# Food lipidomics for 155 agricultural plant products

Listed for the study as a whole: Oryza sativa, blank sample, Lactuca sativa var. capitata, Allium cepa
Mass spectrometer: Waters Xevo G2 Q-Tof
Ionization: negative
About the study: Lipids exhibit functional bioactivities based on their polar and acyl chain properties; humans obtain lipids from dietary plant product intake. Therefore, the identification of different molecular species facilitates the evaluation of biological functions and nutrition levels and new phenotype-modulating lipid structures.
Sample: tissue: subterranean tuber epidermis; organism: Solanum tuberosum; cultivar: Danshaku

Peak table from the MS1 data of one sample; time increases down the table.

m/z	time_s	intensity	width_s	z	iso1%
187.943	731	1.9e2	1	-	-
127.048	731	1.2e2	2	-	-
144.877	732	4.4e2	3	-	-
112.986	732	1.4e2	1	-	-
695.471	733	3.2e2	1	-	-
430.628	733	1.2e2	3	-	-
671.464	733	4.3e2	7	-	-
219.847	733	3.6e2	3	-	-
146.964	734	3.7e2	5	-	-
197.807	734	2.8e2	3	-	-
243.896	734	2.1e2	3	-	-
485.284	734	1.6e2	3	-	-
106.038	734	1.8e2	1	-	-
182.860	734	1.2e2	1	-	-
241.147	735	2.5e2	3	-	-
142.881	735	3.1e2	3	-	-
299.204	735	4.4e2	2	-	-
672.474	735	2.0e2	4	-	-
318.716	735	1.2e2	2	-	-
199.803	736	2.9e2	3	-	-
221.844	736	3.6e2	2	-	-
157.928	736	2.1e2	1	-	-
231.934	736	2.0e2	2	-	-
144.883	736	4.8e2	2	-	-
320.716	736	3.9e2	3	-	-
146.880	736	2.4e2	2	-	-
148.050	736	1.5e2	5	-	-
322.716	737	3.7e2	3	-	-
219.848	737	3.5e2	3	-	-
134.897	737	3.2e2	2	-	-
430.637	737	2.2e2	1	-	-
146.962	737	2.1e2	2	-	-
157.932	737	1.7e2	2	-	-
243.906	737	1.6e2	3	-	-
121.030	737	1.4e2	2	-	-
318.722	737	1.3e2	2	-	-
162.894	737	2.2e2	1	-	-
357.881	738	1.6e2	2	-	-
778.422	738	1.2e2	2	-	-
130.989	738	1.2e2	3	-	-
